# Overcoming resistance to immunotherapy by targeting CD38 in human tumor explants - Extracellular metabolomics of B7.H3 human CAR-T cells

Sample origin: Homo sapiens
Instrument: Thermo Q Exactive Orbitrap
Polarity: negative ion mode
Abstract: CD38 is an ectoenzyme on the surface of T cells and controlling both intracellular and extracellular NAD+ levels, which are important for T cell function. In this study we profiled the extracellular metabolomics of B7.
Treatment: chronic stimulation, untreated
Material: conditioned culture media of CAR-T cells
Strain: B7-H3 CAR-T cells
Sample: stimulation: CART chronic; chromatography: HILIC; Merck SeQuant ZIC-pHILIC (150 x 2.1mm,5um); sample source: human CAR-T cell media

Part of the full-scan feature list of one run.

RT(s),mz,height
114,315.253,5.5e5
114,311.222,4.6e5
114,283.074,4.1e5
114,375.217,3.9e5
114,393.229,3.3e5
114,355.249,3.2e5
115,329.233,1.3e6
115,290.996,1.1e6
115,353.233,9.0e5
115,351.217,6.7e5
115,263.004,4.8e5
117,213.022,2.8e6
117,231.032,2.6e6
117,181.053,1.9e6
117,351.184,9.7e5
117,347.107,8.4e5
117,279.629,8.1e5
118,483.168,2.5e6
118,645.268,2.4e6
118,396.087,1.3e6
118,631.252,1.3e6
118,272.124,1.2e6
118,185.118,9.7e5
118,169.123,9.2e5
118,433.047,9.1e5
119,74.005,2.4e6
119,333.058,1.3e6
119,99.986,1.2e6
119,385.074,1.1e6
119,149.009,7.3e5
119,168.115,6.7e5
120,83.274,2.3e6
120,659.283,1.1e6
120,369.068,9.5e5
120,227.038,9.0e5
120,72.999,6.7e5
120,91.740,6.7e5
120,72.277,6.0e5
120,71.991,4.9e5
121,74.246,1.8e6
121,149.043,1.6e6
121,356.076,1.2e6
121,74.245,1.1e6
121,282.056,8.9e5
121,172.142,8.4e5
121,544.178,6.0e5
121,533.051,5.9e5
121,373.084,5.4e5
122,228.126,1.6e6
122,155.107,9.7e5
122,151.039,6.4e5
124,174.038,1.4e6
124,287.085,8.9e5
124,229.017,8.8e5
124,273.132,6.5e5
125,277.017,2.5e6
125,305.096,2.1e6
125,365.215,1.2e6
125,329.648,1.1e6
125,270.025,5.4e5
126,96.977,8.4e5
126,365.160,5.7e5
126,305.150,5.4e5
127,242.175,2.6e6
127,185.097,2.6e6
127,190.033,1.3e6
127,233.092,1.1e6
127,209.129,5.2e5
127,170.073,4.6e5
128,514.283,2.3e6
128,347.243,1.5e6
128,521.104,1.2e6
128,495.125,1.2e6
128,329.093,9.1e5
128,163.112,7.3e5
128,213.022,6.5e5
128,333.206,4.2e5
128,449.326,3.3e5
128,209.009,3.3e5
128,347.161,3.0e5
128,343.212,2.5e5
129,107.050,2.1e6
129,142.099,8.6e5
129,188.006,7.9e5
129,319.227,6.7e5
129,263.627,6.0e5
129,613.154,4.3e5
129,285.206,4.2e5
129,317.211,3.7e5
129,269.139,3.7e5
129,227.201,3.2e5
129,273.043,2.6e5
130,171.102,1.5e6
130,301.120,1.5e6
130,349.085,1.5e6
130,115.076,1.5e6
130,141.092,9.7e5
130,319.075,9.3e5
130,228.160,9.3e5
130,159.102,8.1e5
130,242.012,6.8e5
130,145.087,5.6e5
130,221.154,5.6e5
130,173.118,5.3e5
130,200.986,5.3e5
130,285.125,5.0e5
130,264.984,4.5e5
130,300.157,4.1e5
130,155.086,4.0e5
130,80.965,3.9e5
130,291.134,3.3e5
130,167.107,2.5e5
132,464.301,2.4e6
132,245.129,1.5e6
132,174.056,1.4e6
132,178.087,1.4e6
132,504.147,1.3e6
132,487.120,1.3e6
132,323.106,1.0e6
132,279.080,9.3e5
132,255.630,9.2e5
132,297.134,8.9e5
132,157.087,8.3e5
132,231.589,7.0e5
132,538.131,6.9e5
132,127.076,6.5e5
132,203.557,6.2e5
132,273.170,5.9e5
132,386.208,5.8e5
132,381.210,5.3e5
132,183.102,4.8e5
132,190.050,4.6e5
132,111.045,4.6e5
132,461.141,4.5e5
132,313.119,4.4e5
132,408.123,4.4e5
132,199.769,4.0e5
132,154.087,3.7e5
132,238.127,3.6e5
132,232.624,3.4e5
132,503.115,3.4e5
132,415.067,3.3e5
132,512.268,3.2e5
132,315.180,3.1e5
132,238.108,3.0e5
132,178.027,3.0e5
132,283.191,3.0e5
132,199.097,2.9e5
132,163.076,2.7e5
132,483.115,2.7e5
132,79.957,2.6e5
132,317.114,2.6e5
132,200.093,2.5e5
132,127.087,2.4e5
132,215.092,2.4e5
132,237.133,2.4e5
133,135.056,2.7e6
133,107.036,2.4e6
133,106.041,2.0e6
133,395.066,1.6e6
133,473.203,1.1e6
133,132.056,1.0e6
133,145.052,1.0e6
133,236.092,9.8e5
133,162.960,9.3e5
133,185.027,8.6e5
133,464.185,8.2e5
133,121.052,7.8e5
133,131.036,7.7e5
133,548.145,7.3e5
133,163.062,6.9e5
133,171.067,6.5e5
133,157.052,6.1e5
133,372.099,5.9e5
133,148.051,5.6e5
133,109.040,5.4e5
133,236.038,5.4e5
133,129.050,5.4e5
133,133.052,5.1e5
133,118.041,5.1e5
133,159.067,4.6e5
133,120.056,4.4e5
133,122.036,4.4e5
133,230.639,4.2e5
133,228.931,4.0e5
133,151.984,3.7e5
133,194.939,3.6e5
133,129.049,3.6e5
133,154.022,3.6e5
133,136.051,3.5e5
133,257.175,3.3e5
133,178.050,3.1e5
133,186.078,3.0e5
133,175.062,2.7e5
133,462.285,2.6e5
133,188.939,2.4e5
134,149.060,6.4e5
135,153.029,3.1e5
136,202.108,1.9e6
136,138.056,6.0e5
136,153.016,3.0e5
136,184.097,2.9e5
137,226.017,2.0e6
137,207.012,7.4e5
137,131.060,4.5e5
137,326.987,3.6e5
140,298.913,2.8e5
141,194.905,1.5e6
141,144.045,1.0e6
141,272.882,4.6e5
142,195.905,2.7e5
143,165.066,5.1e5
143,136.059,4.6e5
144,145.014,4.1e5
144,115.003,2.8e5
145,116.907,6.8e5
145,123.045,5.2e5
147,199.007,1.9e6
147,112.985,1.7e6
147,176.071,1.0e6
147,237.051,5.3e5
147,151.051,3.5e5
148,125.024,2.7e6
148,152.035,3.2e5
148,149.035,2.8e5
148,206.082,2.5e5
149,174.056,1.2e6
150,120.901,4.8e5
150,151.040,3.2e5
151,116.907,1.6e6
151,118.904,1.6e6
151,149.001,1.1e6
151,162.894,6.3e5
151,160.897,6.2e5
152,228.033,6.9e5
152,113.024,5.2e5
154,138.019,3.5e5
154,227.997,2.5e5
155,171.012,2.3e6
155,121.029,1.5e6
155,100.985,1.2e6
155,129.019,9.9e5
158,241.073,5.9e5
159,239.019,5.4e5
159,132.056,4.1e5
159,182.082,3.5e5
159,335.222,3.3e5
159,172.098,2.8e5
161,232.924,6.8e5
162,165.055,6.5e5
162,83.014,4.9e5
163,98.024,7.5e5
163,131.071,7.1e5
163,74.024,7.1e5
163,366.032,3.3e5
163,385.140,2.8e5
164,393.041,3.2e5
164,192.075,2.8e5
165,129.019,1.5e6
166,154.998,8.7e5
166,214.048,5.1e5
166,321.091,4.3e5
166,209.093,3.3e5
169,217.035,5.7e5
169,220.064,5.7e5
169,155.035,5.6e5
169,223.072,3.5e5
169,454.089,2.6e5
170,158.082,1.8e6
171,139.007,1.9e6
172,226.017,2.2e6
172,232.924,1.6e6
172,242.012,1.3e6
172,241.119,3.1e5
172,173.957,2.8e5
173,105.019,7.4e5
175,121.040,7.5e5
176,178.041,2.9e5
176,185.045,2.5e5
177,109.029,6.2e5
177,258.920,5.8e5
177,83.991,5.5e5
177,194.049,2.9e5
178,232.924,1.8e6
178,154.947,1.2e6
178,128.017,9.8e5
178,132.056,5.3e5
178,156.066,4.6e5
178,194.939,3.1e5
178,225.040,2.6e5
178,247.045,2.6e5
178,203.083,2.5e5
179,188.092,7.3e5
179,209.045,7.2e5
179,144.045,7.0e5
179,352.016,2.3e5
180,172.025,3.2e5
180,91.055,2.9e5
180,99.009,2.7e5
181,227.019,2.6e6
181,211.057,5.8e5
181,424.126,4.0e5
181,203.001,3.1e5
181,247.028,2.4e5
183,134.061,2.8e6
183,200.032,6.7e5
183,190.054,3.9e5
184,258.007,3.6e5
184,142.051,3.3e5
184,209.009,2.5e5
185,423.122,2.2e6
185,188.035,8.8e5
185,178.042,4.1e5
185,345.145,4.1e5
185,178.044,3.8e5
185,186.040,3.5e5
185,102.064,3.5e5
185,195.041,2.4e5
186,165.078,6.3e5
186,357.061,4.2e5
186,293.106,3.4e5
186,178.027,2.5e5
186,151.051,2.4e5
187,328.151,1.4e6
187,777.182,6.5e5
187,320.125,2.4e5
188,95.025,4.7e5
188,245.092,3.7e5
188,527.013,3.2e5
188,365.081,3.0e5
188,352.871,2.8e5
190,648.999,3.6e5
190,745.062,2.4e5
191,111.008,1.8e6
191,682.210,7.6e5
191,205.035,3.2e5
191,189.569,2.4e5
192,123.902,6.8e5
192,415.023,6.1e5
192,88.264,5.8e5
192,161.045,4.1e5
192,707.106,2.5e5
193,729.088,2.6e6
193,154.014,3.6e5
193,114.936,2.4e5
194,705.160,1.2e6
194,391.004,6.1e5
194,177.018,3.4e5
195,125.035,1.2e6
195,526.185,3.2e5
195,79.957,3.2e5
195,353.013,2.9e5
196,226.017,4.4e5
196,369.043,3.9e5
196,285.025,3.6e5
198,83.014,2.0e6
198,199.024,4.7e5
198,300.108,2.8e5
198,130.931,2.3e5
199,189.067,1.1e6
199,151.040,2.6e5
201,242.012,6.9e5
201,565.121,4.0e5
202,152.986,2.4e5
203,166.998,2.1e6
203,257.030,8.4e5
203,223.024,6.1e5
205,379.142,5.9e5
205,144.066,5.5e5
205,238.072,5.0e5
205,203.001,3.4e5
206,135.030,7.8e5
206,133.041,6.2e5
206,117.019,5.7e5
206,116.928,4.8e5
207,161.009,3.5e5
208,132.056,9.1e5
208,217.035,8.7e5
208,124.991,5.8e5
208,163.062,4.9e5
208,292.891,4.5e5
208,133.052,4.3e5
208,171.067,3.9e5
208,118.041,3.2e5
210,232.924,1.2e6
210,370.869,3.6e5
210,310.901,2.9e5
212,188.002,4.1e5
212,218.996,2.4e5
213,122.967,3.7e5
213,168.030,3.3e5
213,139.076,3.1e5
213,184.061,2.4e5
214,147.029,2.6e5
215,100.985,1.3e6
216,255.088,2.3e6
216,87.045,2.1e6
216,227.067,2.4e5
217,228.051,1.2e6
217,203.019,5.2e5
